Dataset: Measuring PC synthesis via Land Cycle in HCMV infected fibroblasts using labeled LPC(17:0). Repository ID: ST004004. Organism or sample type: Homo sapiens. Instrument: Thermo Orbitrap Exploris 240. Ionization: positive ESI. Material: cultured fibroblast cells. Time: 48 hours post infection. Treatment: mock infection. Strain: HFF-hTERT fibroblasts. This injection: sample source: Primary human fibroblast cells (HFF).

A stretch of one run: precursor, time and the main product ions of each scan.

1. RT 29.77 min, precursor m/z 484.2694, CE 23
mass & RA \\
484.2749 & 999 \\
228.9624 & 343 \\
88.9782 & 325 \\
128.0636 & 272 \\
67.9944 & 252 \\
70.0592 & 232 \\

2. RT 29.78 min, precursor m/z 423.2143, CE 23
mass & RA \\
423.2143 & 999 \\
228.9650 & 99 \\
105.1206 & 59 \\
387.2167 & 58 \\
391.9546 & 56 \\

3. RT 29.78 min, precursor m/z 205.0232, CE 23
mass & RA \\
205.0231 & 999 \\
88.9784 & 210 \\
202.0893 & 180 \\
61.9033 & 102 \\
82.0516 & 93 \\
84.9099 & 91 \\

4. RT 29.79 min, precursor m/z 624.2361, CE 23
mass & RA \\
281.9153 & 999 \\
118.8750 & 904 \\
248.8287 & 898 \\
219.2314 & 856 \\
135.9035 & 853 \\
255.9514 & 827 \\
166.8431 & 800 \\

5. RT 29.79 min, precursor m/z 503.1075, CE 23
mass & RA \\
415.0361 & 999 \\
299.0620 & 924 \\
228.9651 & 555 \\
149.0452 & 414 \\
359.0280 & 352 \\
99.8720 & 337 \\
281.0517 & 336 \\
193.8620 & 307 \\
236.1692 & 300 \\
116.0288 & 299 \\
503.1077 & 275 \\
347.8314 & 271 \\
387.9730 & 266 \\
343.7318 & 264 \\
56.9041 & 264 \\
302.1051 & 259 \\
437.7173 & 255 \\

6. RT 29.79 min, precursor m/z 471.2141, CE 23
mass & RA \\
471.2151 & 999 \\
202.0893 & 408 \\
129.0527 & 194 \\
315.1907 & 179 \\
109.8779 & 176 \\
70.0219 & 173 \\

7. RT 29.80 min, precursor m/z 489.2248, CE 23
mass & RA \\
489.2244 & 999 \\
300.3333 & 50 \\
357.8396 & 45 \\
277.3051 & 44 \\
69.9997 & 41 \\

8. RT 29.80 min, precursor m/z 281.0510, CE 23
mass & RA \\
281.0523 & 999 \\
228.9636 & 767 \\
50.9818 & 552 \\
76.6631 & 552 \\
60.7400 & 549 \\
210.5533 & 539 \\
150.5788 & 539 \\
113.2182 & 499 \\
111.3518 & 485 \\
123.3434 & 479 \\
94.5483 & 447 \\

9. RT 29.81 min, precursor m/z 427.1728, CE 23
mass & RA \\
427.1711 & 999 \\
202.0892 & 330 \\
231.1801 & 221 \\
289.9090 & 208 \\
166.0480 & 190 \\
299.3524 & 185 \\

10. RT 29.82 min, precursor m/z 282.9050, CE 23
mass & RA \\
202.0894 & 999 \\
228.9682 & 793 \\
104.0020 & 634 \\
239.9899 & 562 \\

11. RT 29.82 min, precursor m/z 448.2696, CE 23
mass & RA \\
228.9714 & 999 \\
228.9561 & 278 \\
96.0998 & 173 \\
326.7292 & 160 \\
60.9975 & 156 \\
53.0651 & 146 \\

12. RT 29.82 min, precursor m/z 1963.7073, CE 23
mass & RA \\
202.0893 & 999 \\
429.7853 & 677 \\
398.6365 & 670 \\
409.4721 & 653 \\
231.0515 & 609 \\
292.1617 & 605 \\
289.3398 & 596 \\
177.3085 & 569 \\
255.1368 & 553 \\

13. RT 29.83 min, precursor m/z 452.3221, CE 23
mass & RA \\
228.9620 & 999 \\
117.9809 & 210 \\
87.0544 & 207 \\
187.8918 & 201 \\
50.9769 & 195 \\

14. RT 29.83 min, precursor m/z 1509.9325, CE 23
mass & RA \\
228.9657 & 999 \\
382.4288 & 180 \\
304.4189 & 176 \\
1082.2328 & 173 \\
976.8328 & 164 \\
546.8419 & 163 \\
1173.5063 & 162 \\
312.8018 & 158 \\
866.9005 & 156 \\
1088.4757 & 156 \\

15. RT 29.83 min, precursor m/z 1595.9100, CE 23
mass & RA \\
202.0892 & 999 \\
1442.1068 & 534 \\
928.5667 & 525 \\
408.8274 & 523 \\
483.6672 & 512 \\
786.2376 & 507 \\
346.2854 & 427 \\

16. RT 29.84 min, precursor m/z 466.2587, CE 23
mass & RA \\
202.0658 & 999 \\
228.9654 & 722 \\
437.9911 & 553 \\
111.9649 & 461 \\
163.1337 & 437 \\
248.9089 & 431 \\
170.8087 & 417 \\
51.9729 & 409 \\
92.9480 & 400 \\

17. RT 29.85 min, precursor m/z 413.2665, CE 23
mass & RA \\
413.2673 & 999 \\
228.9640 & 280 \\
206.8814 & 131 \\
238.7808 & 127 \\

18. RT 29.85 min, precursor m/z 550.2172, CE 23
mass & RA \\
299.3333 & 999 \\
240.5707 & 975 \\
174.0175 & 926 \\
88.5931 & 857 \\
58.2232 & 849 \\
63.9619 & 832 \\
71.7359 & 817 \\
59.6048 & 802 \\

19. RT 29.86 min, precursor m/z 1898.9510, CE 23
mass & RA \\
319.1270 & 999 \\
162.1729 & 979 \\
324.9586 & 959 \\
1240.1196 & 919 \\
192.0180 & 853 \\
1207.4546 & 826 \\
767.9692 & 817 \\
197.0147 & 761 \\

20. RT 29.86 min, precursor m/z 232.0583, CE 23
mass & RA \\
232.0582 & 999 \\
140.8151 & 173 \\
58.8114 & 171 \\

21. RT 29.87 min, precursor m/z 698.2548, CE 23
mass & RA \\
295.1040 & 999 \\
369.1226 & 945 \\
88.9783 & 918 \\
89.0072 & 898 \\
221.0842 & 851 \\
274.2832 & 815 \\
184.7780 & 786 \\

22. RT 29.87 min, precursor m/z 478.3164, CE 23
mass & RA \\
228.9637 & 999 \\
56.9567 & 868 \\
213.1151 & 832 \\
71.0313 & 805 \\
116.9943 & 756 \\
346.9098 & 742 \\
359.0620 & 729 \\

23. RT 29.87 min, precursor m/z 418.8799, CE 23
mass & RA \\
114.7888 & 999 \\
131.4644 & 963 \\
216.4840 & 892 \\
52.5415 & 876 \\
146.0309 & 854 \\
159.6251 & 850 \\
240.5713 & 842 \\
178.5049 & 766 \\

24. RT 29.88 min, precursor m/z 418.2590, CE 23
mass & RA \\
202.0892 & 999 \\
292.1696 & 561 \\
412.0653 & 500 \\
323.2989 & 487 \\
113.9633 & 480 \\
72.0710 & 471 \\
55.9837 & 464 \\
52.9800 & 439 \\

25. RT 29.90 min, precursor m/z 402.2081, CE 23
mass & RA \\
232.8900 & 999 \\
52.0313 & 906 \\
334.8626 & 875 \\
175.1836 & 870 \\

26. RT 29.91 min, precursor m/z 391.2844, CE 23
mass & RA \\
202.0894 & 999 \\
228.9674 & 775 \\
88.9782 & 674 \\
101.1410 & 638 \\
80.0943 & 630 \\
366.0077 & 616 \\
279.7260 & 607 \\

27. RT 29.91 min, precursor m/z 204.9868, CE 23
mass & RA \\
204.9872 & 999 \\
88.9784 & 197 \\
202.0893 & 171 \\
198.8381 & 90 \\
116.1485 & 85 \\

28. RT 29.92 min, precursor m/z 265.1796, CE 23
mass & RA \\
265.1801 & 999 \\
142.1065 & 336 \\
184.9089 & 332 \\
77.0882 & 272 \\
65.9951 & 271 \\

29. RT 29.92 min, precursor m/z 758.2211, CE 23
mass & RA \\
299.0615 & 999 \\
503.1070 & 725 \\
429.0882 & 701 \\
415.0363 & 531 \\
355.0690 & 501 \\
281.0506 & 483 \\
359.0276 & 378 \\
239.0950 & 243 \\
221.0850 & 221 \\
341.0178 & 170 \\
149.0448 & 112 \\
225.0428 & 109 \\
202.0892 & 101 \\
228.9664 & 99 \\
758.2214 & 96 \\
167.0554 & 92 \\
295.1032 & 76 \\
545.8356 & 62 \\

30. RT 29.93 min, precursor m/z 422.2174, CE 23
mass & RA \\
228.9680 & 999 \\
87.8789 & 855 \\
326.8772 & 808 \\
142.9940 & 805 \\
249.2090 & 766 \\

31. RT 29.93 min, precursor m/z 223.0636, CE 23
mass & RA \\
223.0634 & 999 \\
68.9885 & 199 \\
79.9665 & 189 \\
208.0538 & 176 \\
71.8891 & 174 \\

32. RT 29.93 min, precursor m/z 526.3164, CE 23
mass & RA \\
202.0779 & 999 \\
88.9781 & 166 \\
298.9146 & 160 \\
464.9806 & 154 \\
136.0274 & 150 \\
161.1515 & 143 \\

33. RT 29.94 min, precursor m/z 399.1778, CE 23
mass & RA \\
399.1778 & 999 \\
202.0783 & 107 \\
268.8751 & 25 \\
61.0407 & 23 \\
249.7550 & 23 \\
140.1679 & 23 \\
203.0816 & 23 \\
375.2785 & 22 \\
68.8832 & 20 \\
62.0608 & 20 \\
71.0299 & 19 \\

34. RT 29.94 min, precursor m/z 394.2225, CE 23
mass & RA \\
202.0777 & 999 \\
228.9653 & 269 \\
88.9783 & 255 \\
135.0475 & 219 \\
260.7504 & 208 \\
203.0834 & 187 \\
122.8811 & 168 \\
122.1450 & 151 \\

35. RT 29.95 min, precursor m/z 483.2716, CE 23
mass & RA \\
202.0780 & 999 \\
454.4821 & 262 \\
393.7990 & 227 \\
79.9535 & 207 \\
332.0557 & 198 \\
399.7734 & 196 \\
203.0819 & 190 \\

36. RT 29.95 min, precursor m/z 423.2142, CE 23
mass & RA \\
423.2141 & 999 \\
202.0777 & 268 \\
228.9733 & 207 \\
228.9576 & 154 \\
203.0827 & 91 \\
344.7364 & 61 \\
224.9451 & 51 \\
186.8124 & 51 \\
345.8263 & 51 \\
67.0861 & 50 \\
225.2532 & 50 \\
147.0342 & 50 \\
83.9393 & 49 \\

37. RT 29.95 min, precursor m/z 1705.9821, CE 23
mass & RA \\
202.0778 & 999 \\
824.2598 & 221 \\
1392.4313 & 218 \\
490.9691 & 216 \\
1650.5856 & 213 \\
172.7653 & 195 \\
433.3821 & 195 \\
559.5581 & 194 \\
253.5182 & 184 \\
429.8728 & 170 \\

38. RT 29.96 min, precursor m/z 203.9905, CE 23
mass & RA \\
203.9908 & 999 \\
202.0777 & 704 \\
121.0039 & 123 \\

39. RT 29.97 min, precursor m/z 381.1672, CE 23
mass & RA \\
381.1672 & 999 \\
202.0778 & 346 \\
339.8249 & 55 \\
263.0601 & 52 \\
85.0839 & 51 \\
86.1132 & 49 \\
90.9446 & 47 \\

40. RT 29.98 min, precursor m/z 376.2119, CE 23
mass & RA \\
228.9696 & 999 \\
248.8402 & 651 \\
72.0471 & 586 \\
142.1508 & 521 \\

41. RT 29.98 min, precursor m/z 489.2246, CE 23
mass & RA \\
489.2246 & 999 \\
238.8943 & 56 \\
270.2712 & 54 \\
276.7048 & 52 \\
421.6804 & 50 \\
75.1102 & 50 \\
324.7766 & 48 \\
118.1373 & 44 \\
161.0557 & 43 \\

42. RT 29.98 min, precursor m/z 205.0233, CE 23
mass & RA \\
205.0231 & 999 \\
88.9782 & 115 \\
75.8990 & 83 \\

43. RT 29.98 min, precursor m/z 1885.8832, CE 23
mass & RA \\
228.9715 & 999 \\
202.0892 & 948 \\
401.3332 & 648 \\
690.6602 & 643 \\
228.9593 & 605 \\
177.2553 & 604 \\
284.1637 & 578 \\
774.9270 & 571 \\
612.8964 & 553 \\
1444.7782 & 541 \\
506.3001 & 536 \\
226.8011 & 527 \\
263.1682 & 527 \\
792.0980 & 523 \\
433.6005 & 518 \\
163.6862 & 515 \\
1133.9408 & 508 \\
329.2099 & 506 \\

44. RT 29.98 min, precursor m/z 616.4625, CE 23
mass & RA \\
111.1528 & 999 \\
350.1623 & 993 \\
442.0410 & 973 \\
409.8152 & 931 \\
269.9842 & 918 \\
255.8161 & 885 \\
379.7908 & 874 \\
548.5118 & 870 \\

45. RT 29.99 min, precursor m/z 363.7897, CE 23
mass & RA \\
228.9682 & 999 \\
118.0109 & 707 \\
208.9876 & 624 \\
180.0732 & 606 \\
138.1036 & 592 \\
302.1337 & 592 \\
151.8288 & 528 \\
183.7854 & 498 \\

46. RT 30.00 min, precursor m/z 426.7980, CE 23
mass & RA \\
202.0894 & 999 \\
307.6716 & 494 \\
330.0544 & 473 \\
